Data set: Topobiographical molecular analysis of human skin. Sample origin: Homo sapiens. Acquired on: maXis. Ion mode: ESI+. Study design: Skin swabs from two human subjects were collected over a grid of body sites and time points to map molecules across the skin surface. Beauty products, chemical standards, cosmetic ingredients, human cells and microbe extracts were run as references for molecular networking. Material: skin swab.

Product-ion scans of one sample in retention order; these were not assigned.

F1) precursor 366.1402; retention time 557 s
193.1196/12
197.9737/12
207.0151/12
244.0984/14
327.1666/12
364.1917/15
366.1405/100

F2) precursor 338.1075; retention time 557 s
244.1760/41
250.9609/34
338.1086/100

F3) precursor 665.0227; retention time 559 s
115.1134/46
117.0925/100
173.1528/68
174.1588/26
227.1966/55
231.1973/65
233.1767/53
269.7165/25
291.2123/44
309.2254/25
312.2478/27
356.7818/31
485.3528/35
495.2596/26
511.3995/23
655.9937/96
657.0030/35
658.4750/25
659.3377/22
659.4705/38
663.4931/53

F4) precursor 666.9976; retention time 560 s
97.1006/6
111.0826/6
117.0916/9
157.1183/7
173.1560/13
231.1969/10
233.1759/8
261.0699/5
298.7429/6
311.2964/8
327.7646/6
328.7507/7
443.3065/6
619.4314/6
655.9922/20
656.5033/6
656.9987/17
658.9764/10
664.3194/6
664.5078/100
664.6474/6
665.0129/84

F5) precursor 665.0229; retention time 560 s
115.1116/43
117.0886/54
136.0945/31
173.1543/41
214.1554/34
231.1933/33
269.7159/33
272.1948/37
358.2065/36
399.3616/33
417.2985/33
495.2579/47
504.0080/40
543.3836/63
562.4191/33
608.3726/34
654.9394/33
655.9942/71
656.1560/34
656.4883/100
658.4721/50
662.4904/40

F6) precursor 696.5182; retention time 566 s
115.1114/15
117.0915/30
136.0204/16
173.1502/15
191.1768/15
215.1400/15
250.1207/14
277.9123/17
292.3128/16
294.3047/14
299.2401/16
328.2608/17
356.7819/18
485.3575/15
685.0308/20
686.2609/16
693.0483/15
693.5311/70
694.0274/100
694.1270/15
694.5330/70
694.9880/17

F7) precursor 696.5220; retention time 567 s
109.0947/7
117.0931/11
173.1535/9
174.1478/6
233.1736/10
256.2291/6
261.2114/6
281.2509/6
291.2237/9
298.7415/7
356.7781/7
369.2591/6
533.0062/7
679.4705/7
684.7980/6
685.5120/17
691.7194/6
693.5312/100
693.7894/6
694.0345/79
694.5347/57
696.5117/45

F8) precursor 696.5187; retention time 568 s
101.0965/5
115.1127/13
117.0934/5
141.1104/3
173.1526/7
177.1655/3
191.1659/4
233.1761/11
269.7203/3
298.7460/3
330.7367/3
371.2439/4
634.8413/3
685.0151/10
685.5196/12
686.0187/7
687.5001/4
693.4529/5
693.5307/100
694.0305/82
694.5349/39
696.5098/69

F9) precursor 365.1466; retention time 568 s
193.1612/77
227.1725/85
243.1018/69
297.1220/100
326.1859/81

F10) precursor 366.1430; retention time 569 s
125.1315/30
139.1851/29
151.0987/32
199.0270/32
243.1085/33
244.1015/29
282.1642/33
347.2961/29
349.2848/32
366.1379/100

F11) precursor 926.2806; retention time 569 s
175.9845/10
298.9753/7
301.0725/7
301.9183/7
321.9293/14
342.9270/9
355.0722/9
361.0198/10
371.1036/17
425.2108/9
429.0824/10
453.9461/7
519.1289/8
521.1437/7
563.9723/9
576.7438/8
677.9727/15
789.9946/17
791.9982/9
922.0059/100
923.0063/49
924.0055/11

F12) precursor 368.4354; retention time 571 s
132.9952/20
141.1126/23
158.9851/26
175.1546/20
184.8929/22
243.9430/34
282.9394/20
324.3257/34
353.3427/21
366.1391/100
366.2014/20

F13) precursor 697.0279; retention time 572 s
99.0836/5
115.1124/20
117.0903/7
173.1546/10
175.1337/7
181.0554/6
223.7960/6
241.1998/5
243.1830/5
269.7181/5
298.7280/5
539.9046/6
685.5323/5
686.0290/11
688.6226/5
690.4864/5
693.5284/78
693.9359/6
694.0336/100
694.4189/7
694.5314/62
695.0340/17

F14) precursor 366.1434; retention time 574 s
243.1000/100
285.1407/65
347.1816/48
349.2324/65
364.1534/68

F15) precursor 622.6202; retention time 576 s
154.1318/10
164.9153/9
221.1800/9
231.2294/9
236.2397/43
237.2419/9
252.2678/16
254.2430/13
264.2700/68
265.2684/37
266.2803/9
282.2782/14
341.3561/10
364.3241/9
400.0291/10
405.2751/9
536.9097/9
586.5955/12
604.6014/100
605.6003/38
606.6041/13
607.6172/14

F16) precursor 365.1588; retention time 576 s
149.0256/86
151.0961/100

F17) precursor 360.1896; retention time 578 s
105.0329/55
107.9672/5
123.0430/7
163.0492/7
163.0746/100
164.0794/21
226.1544/7
226.9534/10

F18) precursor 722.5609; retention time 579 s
115.1090/11
116.1128/6
117.0917/7
142.1181/6
173.1527/9
221.0411/8
370.2337/6
426.3016/9
484.3369/7
485.8301/7
515.4401/7
539.8991/7
635.4716/6
714.0361/19
715.0219/11
716.2949/7
717.0506/9
717.7642/7
719.0485/7
719.4632/7
719.5353/12
722.5528/100

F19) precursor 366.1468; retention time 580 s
124.9580/68
130.9874/100
146.9654/71
197.9736/79
200.1700/75
221.1535/79
364.0776/79

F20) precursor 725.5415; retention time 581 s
117.0918/13
125.0981/8
173.1541/21
174.1561/11
233.1824/8
237.1103/7
271.8766/8
453.3928/7
525.8558/9
556.4327/8
644.6012/11
706.4427/8
714.0198/8
714.5377/14
722.2871/12
722.3240/21
722.5477/70
722.7344/7
723.0526/100
723.5554/48
723.7424/8
725.5323/48

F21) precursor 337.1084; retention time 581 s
122.0988/9
203.0381/7
292.1598/6
335.1797/7
337.1034/100

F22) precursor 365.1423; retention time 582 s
115.0762/71
142.9133/79
158.9626/75
171.1129/82
190.8937/71
243.0911/86
262.1440/75
267.1182/68
339.1816/75
343.9509/71
348.2546/100

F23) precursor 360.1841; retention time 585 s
104.8589/6
105.0337/38
106.0361/9
107.9662/5
151.1012/5
158.9657/13
163.0748/100
164.0791/13
165.0818/4
191.0311/5
232.0770/5
297.2076/6
298.1646/5
320.0425/5

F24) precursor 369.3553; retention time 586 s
112.1224/32
117.0769/38
132.9894/51
135.1084/27
147.1183/49
159.1157/32
161.1293/46
175.1475/42
192.9513/31
229.1997/30
233.0230/27
233.2355/55
259.2488/39
273.2622/30
285.8130/30
287.2698/25
325.2494/31
367.1391/49
367.2031/32
369.3522/100

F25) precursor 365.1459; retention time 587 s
158.9636/86
228.1864/100
257.2359/86
270.9402/95
331.1887/91
347.2062/64

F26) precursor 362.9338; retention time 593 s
129.9858/31
142.1180/35
158.9647/100
159.9704/32
163.0763/80
164.0768/32
213.2223/31
226.9487/48
234.1651/31
243.1020/49
360.3671/26
